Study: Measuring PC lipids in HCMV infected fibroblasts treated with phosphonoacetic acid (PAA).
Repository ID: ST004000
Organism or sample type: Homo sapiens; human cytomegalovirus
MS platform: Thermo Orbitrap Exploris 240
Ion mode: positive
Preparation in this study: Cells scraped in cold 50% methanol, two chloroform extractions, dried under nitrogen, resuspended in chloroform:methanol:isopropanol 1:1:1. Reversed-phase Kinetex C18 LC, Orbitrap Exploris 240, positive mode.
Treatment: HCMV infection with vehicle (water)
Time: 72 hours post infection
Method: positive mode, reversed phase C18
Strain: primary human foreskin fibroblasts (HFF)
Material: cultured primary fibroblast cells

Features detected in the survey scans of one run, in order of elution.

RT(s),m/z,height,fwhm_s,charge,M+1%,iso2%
870,835.8044,3.2e5,9,1,40,-
870,1548.5180,2.3e5,5,-,-,-
870,1573.5310,1.9e5,4,-,-,-
870,226.1995,1.5e5,40,-,-,-
870,274.2740,1.2e5,22,-,-,-
870,626.2823,1.1e5,31,-,-,-
870,574.4467,1.0e5,23,-,-,-
870,304.2285,1.0e5,6,-,-,-
870,501.4082,8.7e4,9,-,-,-
870,762.2188,7.8e4,18,-,-,-
870,926.8685,7.2e4,5,-,-,-
870,800.5948,7.1e4,15,-,-,-
870,733.4514,6.6e4,5,-,-,-
870,691.4054,6.3e4,17,-,-,-
871,1018.9731,5.2e5,7,1,60,30
871,1103.0666,2.7e5,6,1,64,-
871,1061.0215,2.5e5,5,1,43,38
871,1089.0506,1.7e5,7,1,70,-
871,829.7199,1.3e5,5,1,77,-
871,1075.0369,1.3e5,7,-,-,-
871,695.7210,9.3e4,14,-,-,-
871,611.1846,8.2e4,22,-,-,-
871,266.2228,6.6e4,8,-,-,-
872,578.4413,1.1e5,56,-,-,-
872,1115.0659,1.0e5,5,-,-,-
872,496.4199,9.5e4,14,-,-,-
872,300.0722,6.3e4,44,-,-,-
873,1044.9887,2.9e5,7,1,81,41
873,1087.0358,1.3e5,7,-,-,-
873,526.4311,1.2e5,21,-,-,-
873,687.2020,9.5e4,38,-,-,-
873,1102.0554,7.6e4,7,-,-,-
874,1129.0829,1.4e5,5,1,98,-
875,834.8059,3.4e5,5,-,-,-
875,238.1672,7.2e4,17,-,-,-
876,876.8534,1.4e5,5,-,-,-
876,918.9004,1.1e5,4,1,70,-
876,238.1026,8.3e4,9,-,-,-
876,467.4933,7.6e4,18,-,-,-
876,533.4028,6.8e4,14,-,-,-
877,1071.0057,1.4e5,6,1,70,-
877,582.8623,8.4e4,41,-,-,-
877,536.1651,6.3e4,22,-,-,-
878,906.2592,8.7e4,38,-,-,-
878,547.4183,7.4e4,20,-,-,-
878,298.2113,6.2e4,11,-,-,-
879,614.4832,7.8e4,35,-,-,-
880,861.8250,2.0e5,6,-,-,-
880,726.5024,1.2e5,10,-,-,-
880,570.4573,1.1e5,21,-,-,-
880,561.4337,6.8e4,8,-,-,-
881,860.8217,2.0e5,6,-,-,-
881,719.4364,7.6e4,7,-,-,-
881,685.4353,7.2e4,47,-,-,-
882,822.8067,1.3e5,6,1,72,-
882,453.4779,9.0e4,33,-,-,-
882,251.1642,6.4e4,30,-,-,-
883,1263.1876,1.4e5,5,-,-,-
883,864.8534,8.8e4,4,-,-,-
883,760.5842,8.6e4,26,-,-,-
884,1264.1915,2.0e5,6,-,-,-
885,467.3825,1.0e5,25,-,-,-
885,207.1855,7.7e4,23,-,-,-
886,886.8374,1.2e5,4,-,-,-
886,680.7027,8.4e4,23,-,-,-
886,545.4393,8.2e4,43,-,-,-
887,658.5100,6.5e4,16,-,-,-
888,488.8722,1.0e5,117,-,-,-
888,221.1172,8.0e4,23,-,-,-
888,700.2536,6.9e4,18,-,-,-
889,708.4945,7.0e4,11,-,-,-
890,1047.0054,1.1e5,8,1,67,-
890,306.2903,8.2e4,47,-,-,-
891,596.6086,9.1e4,59,-,-,-
891,862.6472,8.7e4,21,-,-,-
891,209.0809,8.3e4,29,-,-,-
891,724.5338,8.1e4,32,-,-,-
892,872.6507,1.1e5,23,-,-,-
892,422.3266,8.3e4,51,-,-,-
892,815.5856,8.2e4,10,-,-,-
892,443.2194,8.1e4,18,-,-,-
892,230.2115,6.6e4,32,-,-,-
892,575.1750,8.6e4,36,-,-,-
892,821.1903,7.6e4,8,-,-,-
892,760.8223,7.4e4,9,-,-,-
893,836.8216,9.3e5,5,1,59,26
893,369.3516,7.7e5,7,1,33,-
893,878.8688,4.4e5,5,1,64,21
893,920.9151,4.0e5,5,1,69,30
893,892.8842,2.8e5,5,1,68,-
893,1073.0205,1.5e5,8,1,93,-
893,852.8530,1.4e5,5,-,-,-
894,841.7773,2.2e5,6,1,74,-
894,906.8997,2.1e5,5,1,53,-
894,610.6243,8.2e4,17,-,-,-
894,1157.1144,7.9e4,5,-,-,-
894,864.8397,7.4e4,7,-,-,-
895,624.2360,9.9e4,94,-,-,-
895,1099.0376,7.8e4,6,1,79,-
895,547.4181,7.5e4,48,-,-,-
895,800.5946,6.6e4,17,-,-,-
896,544.1372,6.8e4,9,-,-,-
898,862.8370,1.7e5,7,-,-,-
898,863.8384,1.5e5,9,-,-,-
898,904.8846,7.6e4,4,-,-,-
898,719.4364,7.1e4,11,-,-,-
899,468.0050,8.4e4,35,-,-,-
900,512.4154,7.9e4,21,-,-,-
901,251.1642,8.5e4,41,-,-,-
902,468.3890,8.3e4,52,-,-,-
902,266.2226,6.8e4,21,-,-,-
902,496.0368,6.5e4,5,-,-,-
902,262.1518,6.5e4,17,-,-,-
903,888.8526,1.0e5,5,-,-,-
903,306.2901,8.0e4,10,-,-,-
903,835.2394,8.0e4,27,-,-,-
904,707.4912,9.5e4,80,-,-,-
905,705.4210,8.6e4,27,-,-,-
906,300.0722,6.8e4,18,-,-,-
908,691.4049,7.2e4,11,-,-,-
909,1331.2495,3.9e5,6,1,118,44
909,907.2598,8.7e4,23,-,-,-
909,1359.2644,8.5e4,5,-,-,-
909,574.4463,8.2e4,60,-,-,-
909,447.3467,7.9e4,31,-,-,-
911,531.4621,8.9e4,44,-,-,-
912,238.1026,1.0e5,9,-,-,-
912,497.3812,8.1e4,22,-,-,-
912,453.4779,7.6e4,8,-,-,-
912,658.5097,6.4e4,9,-,-,-
913,236.1726,8.0e4,28,-,-,-
913,463.4258,7.1e4,12,-,-,-
914,468.3890,8.1e4,23,-,-,-
914,544.1376,6.7e4,24,-,-,-
915,556.4416,8.6e4,39,-,-,-
916,369.3516,3.9e5,6,1,22,-
916,906.8998,1.7e5,5,-,-,-
916,948.9464,1.5e5,5,1,76,-
916,869.8087,1.0e5,4,-,-,-
916,592.4570,9.8e4,40,-,-,-
916,935.9341,9.1e4,4,-,-,-
916,467.4935,8.8e4,94,-,-,-
917,864.8528,3.4e5,5,1,62,18
917,920.9162,1.2e5,5,-,-,-
917,467.3824,7.5e4,14,-,-,-
918,340.3484,6.8e4,14,-,-,-
918,760.8219,6.2e4,8,-,-,-
919,489.3128,8.9e4,9,-,-,-
919,724.5339,8.6e4,27,-,-,-
919,533.4028,8.5e4,30,-,-,-
919,719.4357,7.1e4,14,-,-,-
919,562.4017,1.1e5,40,-,-,-
919,545.4393,6.7e4,22,-,-,-
919,589.1899,6.2e4,8,-,-,-
920,238.1671,6.9e4,17,-,-,-
921,447.3467,8.3e4,14,-,-,-
921,485.4673,6.9e4,14,-,-,-
922,906.2591,8.4e4,31,-,-,-
922,821.1899,7.1e4,27,-,-,-
922,453.4780,6.3e4,8,-,-,-
923,760.5849,9.5e4,9,-,-,-
923,438.3787,7.2e4,33,-,-,-
923,227.2063,6.2e4,31,-,-,-
924,453.3668,1.0e5,24,-,-,-
924,562.2813,9.5e4,7,-,-,-
924,550.4100,9.0e4,13,-,-,-
924,687.2019,8.9e4,10,-,-,-
925,496.0365,6.4e4,8,-,-,-
928,266.2226,7.6e4,20,-,-,-
928,561.1590,7.3e4,38,-,-,-
928,384.3471,7.1e4,14,-,-,-
929,871.6477,1.9e5,24,-,-,-
929,324.2467,9.1e4,125,-,-,-
929,545.4393,7.1e4,13,-,-,-
930,431.2375,7.9e4,36,-,-,-
930,207.1855,7.8e4,7,-,-,-
930,217.1071,6.3e4,7,-,-,-
932,907.2600,7.6e4,7,1,90,-
932,540.4465,6.3e4,36,-,-,-
933,1399.3124,1.7e5,5,1,131,-
933,221.1172,6.9e4,31,-,-,-
934,304.2288,8.5e4,43,-,-,-
935,444.4047,9.1e4,25,-,-,-
935,213.2043,7.2e4,34,-,-,-
936,862.6471,7.3e4,11,-,-,-
937,530.4201,1.0e5,38,-,-,-
937,533.4026,8.7e4,10,-,-,-
937,223.1805,7.7e4,5,-,-,-
938,498.2437,8.2e4,16,-,-,-
939,685.4356,8.5e4,18,-,-,-
939,210.1852,8.0e4,30,-,-,-
939,612.1824,7.4e4,23,-,-,-
940,497.3815,8.8e4,11,-,-,-
940,610.6244,7.9e4,40,-,-,-
940,556.4417,6.3e4,27,-,-,-
941,488.8724,7.8e4,21,-,-,-
942,719.4363,9.1e4,16,-,-,-
943,517.4465,1.1e5,60,-,-,-
943,562.4464,1.1e5,40,-,-,-
943,512.4154,8.0e4,25,-,-,-
